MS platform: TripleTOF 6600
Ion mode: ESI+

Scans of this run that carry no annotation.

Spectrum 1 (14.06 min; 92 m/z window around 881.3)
#Mass  Abundance
656.582  0.57
656.679  0.97
659.612  0.57
676.602  0.66
679.620  0.74
682.615  0.58
696.662  1.00
699.658  0.71
705.625  0.59
717.470  0.76
717.626  0.93
721.469  0.51
726.514  0.68
737.550  0.69
737.628  0.69
751.598  0.78
757.702  0.78
763.548  0.70
765.597  0.87
769.676  0.70
774.689  0.66
793.597  0.62
796.563  0.67
802.742  0.67
814.567  0.90
815.532  0.54
831.513  0.64
842.445  0.55

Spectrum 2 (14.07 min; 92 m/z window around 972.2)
#Mass  Abundance
226.953  0.59
281.050  0.50
700.549  0.54
702.627  0.79
704.588  0.55
708.680  0.46
718.524  0.55
722.629  0.86
747.617  1.00
752.642  0.53
753.519  0.50
762.602  0.50
770.544  0.57
781.584  0.45
784.591  0.48
791.547  0.51
792.559  0.51
802.551  0.52
805.486  0.65
808.371  0.45
815.580  0.52
837.474  0.60
839.654  0.86
853.558  0.47
861.557  0.67
861.681  0.47
863.611  0.50
868.443  0.67

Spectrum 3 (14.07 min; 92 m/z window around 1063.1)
#Mass  Abundance
757.640  0.66
764.566  0.48
793.637  0.75
830.564  0.46
831.412  0.77
831.509  0.46
838.629  1.00
843.548  0.46
849.490  0.46
850.479  0.77
854.436  0.54
855.526  0.62
856.553  0.93
876.590  0.94
895.409  0.48
900.482  0.48
901.422  0.64
902.491  0.72
907.501  0.64
908.546  0.48
912.527  0.56
914.492  0.56
915.388  0.60
931.569  0.49
934.516  0.65
938.625  0.65
961.596  0.62
973.530  0.75

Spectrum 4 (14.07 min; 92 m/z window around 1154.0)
#Mass  Abundance
769.617  0.51
875.561  0.63
876.827  0.59
886.574  0.63
896.527  0.56
899.603  0.75
900.421  0.56
900.585  0.56
901.440  0.64
902.555  0.56
908.541  0.72
912.530  1.00
917.446  0.56
922.579  0.56
923.091  0.56
944.486  0.49
948.396  0.65
949.516  0.53
951.534  0.49
967.456  0.66
976.491  0.83
996.509  0.50
1002.694  0.67
1005.665  0.59
1010.553  0.67
1027.426  0.64
1055.512  0.60
1063.509  0.69

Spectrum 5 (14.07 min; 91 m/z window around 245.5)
#Mass  Abundance
149.020  0.24
181.024  0.10
182.959  0.33
190.937  0.13
205.083  0.18
207.031  0.14
208.034  0.09
208.939  0.09
214.914  0.20
215.123  0.11
217.104  0.20
219.171  0.13
219.895  0.09
223.060  0.42
223.987  0.28
230.888  0.11
238.913  0.13
239.086  0.18
240.912  0.11
267.059  0.08
267.172  0.08
269.956  1.00
270.312  0.16
271.184  0.09
271.954  0.89
273.952  0.19
279.157  0.28
281.046  0.19

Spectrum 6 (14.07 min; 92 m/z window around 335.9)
#Mass  Abundance
258.860  0.07
281.048  1.00
282.049  0.27
283.045  0.16
297.080  0.66
298.080  0.19
299.068  0.25
300.870  0.06
301.138  0.53
302.142  0.10
308.084  0.07
309.200  0.10
313.900  0.12
319.225  0.13
321.235  0.14
327.214  0.07
337.233  0.12
340.355  0.06
342.371  0.08
351.207  0.09
355.067  0.10
356.290  0.07
358.888  0.14
360.884  0.19
362.880  0.07
366.258  0.07
367.205  0.11
371.097  0.10

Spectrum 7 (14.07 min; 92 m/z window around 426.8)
#Mass  Abundance
149.020  0.23
214.915  0.27
320.916  0.25
346.792  0.22
367.800  0.23
371.790  0.36
372.797  0.21
376.818  0.23
379.782  0.20
386.800  0.22
392.814  0.20
393.294  0.50
402.802  0.23
403.360  0.24
404.787  0.35
413.804  0.28
415.202  0.23
419.237  0.21
421.325  0.31
422.329  0.25
429.078  0.20
430.886  0.38
441.797  0.48
442.795  0.41
445.116  0.30
445.785  0.36
449.786  1.00
453.785  0.21

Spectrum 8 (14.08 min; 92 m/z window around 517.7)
#Mass  Abundance
359.788  0.06
371.792  0.24
372.795  0.12
399.791  0.05
404.788  0.22
405.792  0.06
439.803  0.14
440.750  0.07
441.796  0.91
442.799  0.43
443.797  0.33
445.792  1.00
446.791  0.34
447.794  0.24
449.788  0.56
450.789  0.10
451.788  0.06
453.779  0.05
457.812  0.05
459.805  0.12
460.807  0.06
461.810  0.06
463.803  0.13
467.793  0.05
482.822  0.10
483.825  0.07
484.827  0.05
486.825  0.14

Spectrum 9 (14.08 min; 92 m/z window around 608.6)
#Mass  Abundance
288.929  0.23
350.886  0.28
355.065  0.70
356.066  0.42
450.816  0.26
460.794  0.24
471.759  0.24
472.776  0.22
473.760  0.22
480.723  0.25
498.753  0.38
506.695  0.52
510.709  0.22
516.822  0.23
528.699  0.46
534.656  0.22
534.770  0.26
536.230  0.28
541.719  0.27
549.777  0.29
556.661  0.22
557.680  0.21
560.794  0.31
562.722  0.40
596.651  0.24
607.276  0.23
621.414  1.00
622.422  0.39

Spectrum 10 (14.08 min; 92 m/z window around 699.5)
#Mass  Abundance
342.015  0.62
350.893  0.65
439.810  0.58
441.793  0.82
488.725  0.62
518.671  0.57
531.734  0.64
538.721  0.87
554.625  0.59
556.754  0.59
564.716  0.86
566.647  0.73
579.736  0.87
585.738  0.61
586.602  0.61
597.674  0.92
603.624  0.92
604.731  0.86
608.685  0.82
617.681  0.69
621.728  0.97
638.722  0.77
642.689  0.64
646.494  0.71
657.571  1.00
662.673  0.65
684.676  0.58
697.676  0.59

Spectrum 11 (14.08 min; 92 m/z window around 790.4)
#Mass  Abundance
557.744  0.44
588.612  0.60
588.682  0.45
598.719  0.50
606.745  0.46
615.670  0.41
630.754  0.62
632.775  0.41
635.556  0.47
640.652  0.50
642.623  0.71
651.707  1.00
656.705  0.45
657.657  0.53
665.608  0.64
672.590  0.53
675.654  0.43
690.558  0.84
690.629  0.43
692.681  0.84
697.600  0.65
698.686  0.41
708.563  0.55
713.602  0.44
723.682  0.44
728.664  0.45
744.640  0.45
1198.581  0.50

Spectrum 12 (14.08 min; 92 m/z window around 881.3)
#Mass  Abundance
640.601  0.49
642.750  0.46
649.602  0.49
652.542  0.46
702.579  0.45
704.723  0.51
705.665  0.64
709.722  0.45
716.591  0.39
718.630  0.39
721.602  0.45
722.496  0.58
734.578  0.62
735.656  0.52
744.520  0.40
747.555  0.76
752.566  0.66
753.502  0.53
758.547  0.50
760.587  1.00
767.606  0.80
779.821  0.67
787.605  0.68
788.536  0.48
793.778  0.61
794.548  0.54
800.673  0.48
842.478  0.53

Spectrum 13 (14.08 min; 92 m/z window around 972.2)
#Mass  Abundance
621.704  0.45
652.628  0.46
727.538  0.57
733.382  0.41
750.535  0.50
754.706  0.50
759.665  0.50
762.585  1.00
764.609  0.50
769.638  0.39
778.602  0.51
782.596  0.42
784.613  0.45
804.588  0.63
812.575  0.52
821.511  0.52
822.626  0.40
826.482  0.43
834.541  0.52
844.560  0.47
846.442  0.35
851.465  0.53
856.505  0.41
868.494  0.42
871.531  0.83
876.655  0.54
882.492  0.36
884.836  0.42

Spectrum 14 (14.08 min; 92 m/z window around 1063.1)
#Mass  Abundance
220.927  0.43
288.919  0.51
636.747  0.40
736.571  0.49
761.641  0.43
765.727  0.56
766.569  0.37
770.642  0.50
780.686  0.44
791.526  0.38
797.543  0.51
809.583  0.89
825.546  0.61
843.440  0.49
857.469  0.53
872.401  0.79
875.684  0.40
877.661  0.47
878.558  0.40
883.479  0.60
886.479  0.50
887.561  0.37
894.414  0.54
906.447  0.51
920.373  0.95
945.550  1.00
966.476  0.42
1079.510  0.37

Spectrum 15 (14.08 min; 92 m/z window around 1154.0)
#Mass  Abundance
775.603  0.50
809.575  0.51
824.456  0.62
846.581  0.56
860.472  0.64
861.490  0.64
868.455  0.43
873.526  0.50
880.522  0.50
881.637  0.43
890.548  0.54
909.526  0.44
914.473  0.55
935.591  0.52
938.473  0.59
942.565  1.00
949.448  0.45
950.478  0.74
953.487  0.45
961.385  0.56
969.606  0.68
973.388  0.53
975.434  0.45
984.416  0.98
989.404  0.46
1012.598  0.46
1013.463  0.54
1015.429  0.62

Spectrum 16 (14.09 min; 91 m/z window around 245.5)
#Mass  Abundance
137.961  0.10
149.020  0.25
181.024  0.10
182.959  0.40
190.938  0.16
205.082  0.18
207.029  0.16
208.032  0.10
208.942  0.10
214.914  0.22
215.122  0.10
217.103  0.20
219.171  0.14
219.896  0.09
223.061  0.38
223.985  0.30
230.887  0.12
238.912  0.11
239.086  0.22
240.911  0.12
269.955  1.00
270.312  0.15
271.187  0.11
271.953  0.96
273.165  0.11
273.951  0.22
279.156  0.25
281.047  0.22

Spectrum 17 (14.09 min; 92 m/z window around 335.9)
#Mass  Abundance
272.875  0.09
281.047  1.00
282.050  0.26
283.047  0.19
297.079  0.76
298.081  0.20
299.070  0.25
301.139  0.65
302.134  0.08
308.086  0.12
309.204  0.09
313.904  0.18
319.220  0.20
321.234  0.13
327.214  0.08
333.196  0.08
335.216  0.14
337.228  0.13
340.353  0.17
351.211  0.12
354.931  0.08
355.063  0.09
358.886  0.13
360.886  0.18
366.259  0.08
367.207  0.11
371.098  0.10
371.313  0.08

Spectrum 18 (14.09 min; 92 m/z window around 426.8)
#Mass  Abundance
214.916  0.29
288.920  0.28
354.858  0.28
371.790  0.58
385.813  0.31
393.296  0.70
398.136  0.27
399.343  0.34
401.231  0.34
403.333  0.31
404.791  0.39
405.790  0.34
413.797  0.28
413.818  0.30
417.210  0.39
419.237  0.28
421.325  0.37
422.334  0.27
425.207  0.46
430.889  0.51
432.871  0.32
441.797  0.65
442.798  0.40
445.112  0.44
445.791  0.56
449.791  1.00
451.801  0.48
453.772  0.38

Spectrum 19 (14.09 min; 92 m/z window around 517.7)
#Mass  Abundance
359.790  0.07
367.798  0.07
371.791  0.27
372.794  0.09
404.788  0.20
439.805  0.12
441.797  1.00
442.798  0.37
443.798  0.36
444.802  0.08
445.791  0.99
446.791  0.33
447.789  0.26
449.787  0.63
450.786  0.12
451.792  0.07
453.777  0.11
459.806  0.19
461.807  0.08
462.806  0.07
463.801  0.19
464.806  0.05
467.790  0.08
480.834  0.06
482.823  0.10
483.829  0.08
486.813  0.12
490.847  0.05

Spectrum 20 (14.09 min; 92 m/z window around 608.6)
#Mass  Abundance
355.063  1.00
356.058  0.40
401.791  0.33
419.727  0.36
466.698  0.36
478.709  0.31
486.787  0.31
496.802  0.45
499.740  0.31
502.733  0.34
512.733  0.33
523.672  0.31
529.687  0.37
533.770  0.29
534.711  0.29
538.685  0.35
546.811  0.30
547.757  0.45
558.707  0.30
562.732  0.32
567.087  0.30
567.652  0.30
593.736  0.31
611.183  0.35
615.126  0.38
621.416  0.67
622.402  0.33
798.358  0.36

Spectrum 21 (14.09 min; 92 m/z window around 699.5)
#Mass  Abundance
220.936  0.57
288.918  0.57
511.674  0.54
514.738  0.65
516.689  0.76
550.689  0.50
562.740  0.51
567.666  0.85
572.702  0.51
578.650  0.60
582.612  0.89
586.711  0.63
593.645  0.81
598.703  0.52
604.651  0.58
609.686  0.94
611.710  1.00
612.658  0.68
613.689  0.68
615.559  0.65
619.708  0.56
620.667  0.50
628.620  0.83
630.675  0.66
642.614  0.54
658.639  0.82
681.677  0.65
692.129  0.50

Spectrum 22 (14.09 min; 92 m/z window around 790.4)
#Mass  Abundance
517.769  0.46
562.784  0.48
570.616  0.56
594.686  0.47
609.614  0.58
614.705  0.45
616.813  0.62
617.618  0.50
628.836  0.45
632.598  0.45
634.684  0.45
643.533  0.51
643.624  0.46
651.694  0.52
655.793  0.52
661.568  0.90
674.765  0.47
681.623  1.00
684.593  0.71
700.585  0.54
707.552  0.48
707.679  0.48
710.559  0.48
715.649  0.63
721.560  0.54
734.849  0.49
745.609  0.49
748.637  0.68

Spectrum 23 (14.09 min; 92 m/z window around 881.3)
#Mass  Abundance
226.952  0.47
288.915  0.49
538.804  0.45
578.690  0.46
616.728  0.48
626.659  0.48
645.798  0.49
651.578  0.49
665.672  0.44
668.677  0.55
676.586  0.61
678.731  0.45
679.684  0.45
692.801  0.51
723.484  0.46
729.576  0.58
737.606  0.81
739.648  0.58
744.575  0.52
752.582  0.50
757.535  1.00
765.633  0.53
768.555  0.62
780.600  0.48
796.560  0.48
819.527  0.49
967.751  0.53
1049.521  0.55

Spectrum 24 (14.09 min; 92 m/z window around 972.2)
#Mass  Abundance
288.921  0.49
695.563  0.51
698.529  0.51
702.680  0.57
719.577  0.45
724.646  0.48
725.563  0.52
727.586  0.45
749.047  0.46
750.492  0.92
752.598  0.46
763.571  0.80
764.537  0.53
767.582  0.53
771.533  1.00
783.620  0.54
789.644  0.51
796.502  0.47
796.554  0.51
808.581  0.68
813.419  0.44
813.652  0.68
816.589  0.55
824.496  0.52
829.488  0.55
831.459  0.48
846.586  0.56
876.505  0.64

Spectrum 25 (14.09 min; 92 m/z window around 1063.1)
#Mass  Abundance
716.642  0.60
720.557  0.47
721.530  0.47
762.699  0.48
769.595  0.69
773.434  0.49
814.570  0.50
820.437  0.43
834.517  0.58
840.522  0.51
858.432  0.95
859.080  0.73
859.595  0.51
863.573  0.51
869.681  0.59
874.454  0.59
882.450  1.00
885.492  0.56
888.493  0.45
889.548  0.60
908.429  0.45
918.478  0.68
942.022  0.46
948.440  0.77
1011.401  0.40
1015.642  0.72
1022.598  0.40
1083.551  0.41

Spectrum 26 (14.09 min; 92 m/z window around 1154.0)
#Mass  Abundance
808.601  0.46
861.514  0.61
868.560  0.54
879.343  0.51
888.562  0.96
889.538  0.86
897.550  0.41
898.539  0.42
903.488  0.55
909.367  0.52
912.447  0.56
913.543  0.77
924.485  0.49
927.447  0.63
928.693  0.42
953.483  0.43
958.479  1.00
979.458  0.65
986.372  0.36
988.400  0.54
993.471  0.36
995.320  0.66
1000.433  0.36
1003.437  0.44
1004.310  0.73
1032.429  0.37
1052.439  0.37
1080.636  0.38

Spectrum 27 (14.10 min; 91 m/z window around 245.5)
#Mass  Abundance
137.961  0.09
149.020  0.24
181.022  0.09
182.958  0.34
190.938  0.17
205.083  0.18
207.030  0.14
208.940  0.10
214.913  0.21
215.121  0.07
217.102  0.20
219.171  0.14
219.896  0.08
223.062  0.36
223.985  0.29
230.885  0.14
235.165  0.07
238.916  0.11
239.087  0.20
240.912  0.09
267.060  0.08
269.955  1.00
271.189  0.09
271.952  0.85
273.165  0.08
273.951  0.18
279.156  0.25
281.048  0.18

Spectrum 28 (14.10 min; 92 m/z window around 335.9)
#Mass  Abundance
214.914  0.08
258.858  0.09
272.876  0.08
281.047  1.00
282.048  0.25
283.046  0.16
297.078  0.68
298.081  0.26
299.061  0.14
299.079  0.09
300.871  0.08
301.137  0.70
302.140  0.12
308.085  0.09
313.903  0.13
319.220  0.16
321.235  0.14
333.201  0.11
335.215  0.09
337.232  0.15
340.355  0.37
351.210  0.11
355.067  0.10
358.886  0.15
360.885  0.17
367.202  0.10
371.095  0.12
371.312  0.11

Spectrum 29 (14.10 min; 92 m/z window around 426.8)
#Mass  Abundance
214.916  0.29
255.193  0.34
288.917  0.29
320.919  0.25
341.013  0.25
343.793  0.28
371.798  0.28
378.782  0.25
383.169  0.29
384.213  0.27
393.291  0.46
394.297  0.27
399.344  0.47
404.789  0.32
413.800  0.26
419.240  0.26
419.298  0.25
421.325  0.40
428.890  0.27
429.087  0.32
432.883  0.39
434.872  0.29
441.802  0.46
445.116  0.47
445.784  0.29
447.787  0.28
449.789  1.00
468.799  0.25

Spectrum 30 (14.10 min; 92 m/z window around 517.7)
#Mass  Abundance
359.795  0.09
371.795  0.36
372.795  0.13
402.792  0.08
403.786  0.06
404.790  0.20
413.803  0.08
417.801  0.06
439.801  0.22
441.796  0.91
442.802  0.40
443.797  0.31
444.795  0.10
445.792  1.00
446.796  0.36
447.791  0.24
448.792  0.07
449.785  0.67
450.784  0.13
453.785  0.07
459.807  0.14
463.805  0.20
465.807  0.09
467.797  0.09
477.820  0.05
482.828  0.13
483.820  0.06
486.832  0.06

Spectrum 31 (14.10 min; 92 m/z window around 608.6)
#Mass  Abundance
214.915  0.53
288.924  0.73
355.064  0.86
355.078  0.56
441.792  0.69
487.681  0.63
498.730  0.73
499.778  0.54
504.674  0.69
504.771  0.64
513.732  0.65
520.717  0.65
521.197  0.55
536.732  0.61
538.691  0.51
544.643  0.51
550.707  0.62
565.703  0.78
575.776  0.79
576.734  1.00
578.730  0.58
585.723  0.53
587.733  0.74
591.681  0.59
597.691  0.54
618.750  0.54
621.419  0.87
622.427  0.57

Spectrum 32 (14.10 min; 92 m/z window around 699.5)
#Mass  Abundance
350.894  0.56
496.690  0.50
504.711  0.55
521.698  0.56
542.757  0.39
554.735  0.44
563.647  0.49
567.697  0.40
586.595  1.00
594.730  0.55
595.685  0.50
597.655  0.46
598.695  0.46
606.765  0.42
607.680  0.56
611.268  0.46
611.675  0.46
612.781  0.65
617.679  0.72
618.690  0.56
620.712  0.40
625.655  0.42
632.697  0.42
642.715  0.43
657.607  0.51
660.597  0.58
669.557  0.44
689.159  0.59

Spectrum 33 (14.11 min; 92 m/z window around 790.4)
#Mass  Abundance
471.811  0.40
558.701  0.68
591.657  0.48
608.221  0.46
609.749  0.41
616.694  0.51
624.554  0.41
637.606  0.47
641.703  0.42
643.683  0.44
646.677  0.47
657.621  0.42
661.660  0.42
662.683  0.42
664.588  0.40
671.066  0.43
674.649  0.54
677.524  0.64
679.606  0.54
688.678  1.00
690.660  0.49
693.098  0.49
695.593  0.43
703.553  0.41
724.622  0.44
726.563  0.44
777.498  0.40
795.557  0.41

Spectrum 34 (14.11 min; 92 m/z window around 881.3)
#Mass  Abundance
615.657  0.95
620.710  0.43
640.628  1.00
662.625  0.49
670.613  0.75
671.538  0.44
673.640  0.67
676.544  0.61
689.594  0.50
716.615  0.46
720.660  0.43
723.523  0.46
726.688  0.46
729.546  0.58
731.608  0.43
741.443  0.47
756.541  0.47
758.500  0.47
760.563  0.77
762.561  0.41
765.630  0.41
770.633  0.47
773.543  0.48
775.525  0.54
784.669  0.54
786.593  0.48
788.525  0.84
797.719  0.66

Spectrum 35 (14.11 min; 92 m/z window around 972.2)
#Mass  Abundance
649.695  0.51
691.711  0.45
708.729  0.61
712.771  0.46
716.724  0.61
721.624  0.54
724.513  0.46
724.753  0.58
728.753  0.46
729.609  0.46
744.644  0.62
749.653  0.47
762.664  0.63
777.649  0.48
783.525  1.00
784.559  0.56
795.485  0.48
795.693  0.65
803.511  0.57
806.551  0.61
812.507  0.94
821.577  0.74
836.494  0.58
842.439  0.75
854.516  0.46
858.507  0.50
868.608  0.76
896.639  0.51

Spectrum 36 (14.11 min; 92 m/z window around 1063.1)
#Mass  Abundance
642.648  0.69
664.677  0.47
715.491  0.48
779.497  0.59
781.578  0.68
812.535  0.95
816.701  0.60
828.438  0.65
828.715  1.00
829.389  0.78
839.526  0.70
850.554  0.92
860.511  0.53
861.802  0.53
872.704  0.45
878.508  0.45
887.622  0.45
891.507  0.54
891.555  0.45
895.569  0.45
903.713  0.45
913.506  0.64
928.490  0.46
936.370  0.92
936.660  0.55
937.509  0.65
945.716  0.56
958.485  0.47

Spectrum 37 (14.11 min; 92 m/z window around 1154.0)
#Mass  Abundance
790.666  0.51
838.642  0.39
849.467  0.99
874.497  0.53
875.530  0.47
878.549  0.50
889.523  0.67
891.479  0.61
892.392  0.40
900.529  0.41
903.396  0.41
917.417  0.48
925.528  0.41
931.557  0.41
942.480  0.42
951.398  0.52
952.420  0.49
957.402  0.63
965.488  0.63
969.353  0.42
976.523  0.42
991.568  0.57
999.291  0.43
1000.386  1.00
1024.444  0.65
1034.372  0.44
1082.524  0.56
1096.517  0.37

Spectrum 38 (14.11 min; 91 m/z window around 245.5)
#Mass  Abundance
137.963  0.08
149.020  0.21
155.000  0.08
181.023  0.11
182.959  0.38
190.936  0.15
205.082  0.14
207.028  0.15
208.941  0.10
214.914  0.17
215.122  0.08
217.102  0.17
219.170  0.08
221.151  0.07
223.060  0.36
223.987  0.26
224.059  0.08
230.887  0.11
238.913  0.11
239.087  0.18
240.912  0.11
267.063  0.08
269.955  1.00
271.186  0.09
271.953  0.87
273.952  0.21
279.155  0.29
281.049  0.22

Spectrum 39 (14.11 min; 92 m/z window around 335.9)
#Mass  Abundance
272.873  0.06
281.048  1.00
282.049  0.25
283.048  0.13
297.079  0.63
298.079  0.13
299.061  0.18
300.872  0.07
301.137  0.58
302.140  0.09
308.085  0.10
309.196  0.09
313.903  0.14
319.218  0.12
321.236  0.14
335.213  0.11
337.231  0.12
340.355  0.39
341.356  0.07
351.211  0.09
355.064  0.09
355.242  0.07
356.287  0.06
358.887  0.11
360.887  0.15
362.885  0.07
371.100  0.07
371.314  0.07

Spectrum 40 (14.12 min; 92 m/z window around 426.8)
#Mass  Abundance
129.051  0.21
149.022  0.24
214.915  0.23
255.193  0.28
341.014  0.29
347.818  0.21
367.796  0.24
371.796  0.47
385.235  0.32
392.815  0.30
393.291  0.46
399.346  0.32
404.799  0.24
408.783  0.25
414.795  0.26
415.800  0.32
421.332  0.43
425.210  0.31
429.091  0.27
430.881  0.45
441.806  0.41
443.796  0.28
445.115  0.25
445.790  0.53
447.788  0.22
449.785  1.00
450.798  0.31
453.791  0.29

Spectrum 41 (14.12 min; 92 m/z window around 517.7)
#Mass  Abundance
359.795  0.07
369.793  0.05
371.792  0.31
372.795  0.09
402.802  0.06
404.791  0.19
405.791  0.06
417.794  0.06
439.804  0.14
441.798  0.84
442.800  0.36
443.795  0.26
444.798  0.09
445.794  1.00
446.793  0.27
447.793  0.17
449.789  0.53
450.796  0.08
451.790  0.07
453.788  0.10
459.815  0.13
460.807  0.07
463.804  0.12
467.797  0.09
482.827  0.11
483.822  0.06
486.823  0.14
487.823  0.07

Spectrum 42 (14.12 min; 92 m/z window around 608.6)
#Mass  Abundance
214.911  0.53
288.917  0.31
355.063  0.89
418.877  0.33
442.775  0.24
442.806  0.28
454.782  0.26
467.748  0.38
470.734  0.46
486.783  0.35
488.690  0.34
493.771  0.44
496.723  0.39
508.803  0.31
517.737  0.25
531.679  0.29
536.700  0.27
536.756  0.32
548.629  0.26
549.669  0.26
549.732  0.28
551.686  0.29
553.781  0.26
596.731  0.24
607.284  0.24
615.142  0.31
619.267  0.25
621.407  1.00

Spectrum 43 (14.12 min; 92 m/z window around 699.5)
#Mass  Abundance
288.919  0.61
448.778  0.54
454.818  0.87
483.801  0.51
514.818  0.52
525.738  0.53
526.728  0.65
529.669  0.53
544.668  0.54
544.784  0.54
554.772  0.81
580.804  0.92
586.616  0.56
590.668  0.50
595.737  0.56
596.640  1.00
598.941  0.85
599.634  0.56
607.654  0.95
611.720  0.79
617.673  0.51
625.738  0.58
628.696  0.90
631.671  0.58
636.621  0.52
656.673  0.52
662.050  0.53
677.109  0.53

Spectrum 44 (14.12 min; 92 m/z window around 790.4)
#Mass  Abundance
577.610  0.39
586.678  0.36
592.622  0.52
608.705  0.36
625.597  0.43
629.704  0.37
633.609  0.45
639.680  0.75
641.669  0.37
646.676  0.83
647.693  0.58
659.609  0.44
664.591  0.42
665.718  0.34
675.629  0.38
679.666  0.60
681.626  0.34
685.164  0.39
691.656  0.39
695.700  0.60
696.785  0.43
700.694  0.39
707.689  0.44
718.661  0.35
732.622  0.40
736.489  1.00
739.597  0.49
753.568  0.36

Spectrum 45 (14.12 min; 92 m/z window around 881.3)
#Mass  Abundance
288.915  0.36
416.867  0.43
571.611  0.37
621.656  0.44
632.738  0.39
652.662  0.51
661.602  0.51
666.745  0.74
693.667  0.41
704.554  0.53
711.614  0.47
712.528  0.44
723.535  0.42
727.689  0.72
734.560  0.48
743.618  0.60
746.596  0.64
748.557  1.00
770.504  0.55
778.639  0.80
779.535  0.43
787.523  0.44
790.565  0.44
793.639  0.50
795.508  0.44
802.934  0.50
840.604  0.58
923.017  0.61

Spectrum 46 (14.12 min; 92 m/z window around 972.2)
#Mass  Abundance
626.782  0.49
678.608  0.41
730.554  0.43
738.598  0.64
748.644  0.54
753.574  0.51
755.630  0.58
768.567  0.55
775.613  0.44
790.503  0.59
813.471  0.45
822.430  0.53
823.602  0.75
825.503  0.98
828.442  0.57
847.557  0.54
855.465  1.00
856.537  0.62
862.501  0.70
864.492  0.46
871.553  0.54
874.544  0.70
875.573  0.47
885.550  0.94
886.599  0.47
888.504  0.55
889.449  0.43
976.536  0.41

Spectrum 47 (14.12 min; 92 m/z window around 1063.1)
#Mass  Abundance
718.610  0.45
744.620  0.40
748.662  0.53
769.668  0.54
770.668  0.47
807.587  0.48
810.545  0.41
822.546  0.52
826.761  0.49
831.433  0.56
832.558  0.52
854.467  0.42
857.463  0.43
865.640  0.71
871.407  1.00
875.485  0.57
894.540  0.80
907.338  0.44
908.504  0.51
908.862  0.44
912.481  0.44
912.543  0.51
939.543  0.52
945.709  0.52
957.651  0.45
961.543  0.38
969.417  0.38
1023.614  0.39

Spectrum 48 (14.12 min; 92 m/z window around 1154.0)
#Mass  Abundance
858.421  0.34
878.488  0.26
883.547  0.30
884.442  0.35
885.479  0.26
886.510  0.43
890.481  0.39
893.579  0.35
899.552  0.39
903.459  0.35
910.563  0.40
915.455  0.33
929.527  0.31
930.576  1.00
936.420  0.36
940.432  0.27
944.412  0.27
960.382  0.36
970.421  0.32
971.528  0.32
984.470  0.43
998.507  0.35
1009.409  0.42
1011.589  0.28
1030.301  0.30
1073.631  0.24
1079.266  0.24
1083.395  0.29

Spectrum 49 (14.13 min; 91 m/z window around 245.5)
#Mass  Abundance
137.961  0.09
149.020  0.20
181.023  0.11
182.958  0.31
190.937  0.13
205.084  0.17
207.027  0.13
208.031  0.08
208.943  0.08
214.914  0.21
215.118  0.09
217.104  0.20
219.174  0.09
221.148  0.09
223.059  0.37
223.984  0.35
230.889  0.09
238.912  0.13
239.086  0.23
240.914  0.10
267.060  0.09
269.953  1.00
271.185  0.10
271.953  0.94
273.163  0.09
273.951  0.19
279.156  0.22
281.048  0.21

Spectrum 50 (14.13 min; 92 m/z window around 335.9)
#Mass  Abundance
258.860  0.10
272.875  0.07
281.048  1.00
282.048  0.25
283.044  0.17
297.077  0.63
298.079  0.19
299.065  0.31
300.065  0.07
300.869  0.10
301.138  0.66
302.138  0.10
308.087  0.10
309.200  0.08
313.897  0.14
319.219  0.14
321.234  0.14
335.211  0.10
337.231  0.11
340.354  0.44
341.355  0.09
351.210  0.09
355.064  0.13
358.884  0.17
360.883  0.16
362.884  0.08
371.095  0.11
371.309  0.07

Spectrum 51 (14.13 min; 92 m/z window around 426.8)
#Mass  Abundance
129.052  0.24
214.916  0.32
255.191  0.27
341.016  0.33
360.859  0.26
367.806  0.27
371.791  0.49
383.215  0.26
385.796  0.28
393.294  0.47
399.343  0.37
401.230  0.61
401.800  0.26
404.792  0.27
407.313  0.27
413.802  0.24
419.235  0.31
421.329  0.40
425.211  0.26
429.083  0.37
430.883  0.40
441.795  0.40
445.791  0.70
449.787  1.00
450.785  0.33
453.781  0.37
459.323  0.24
467.793  0.33
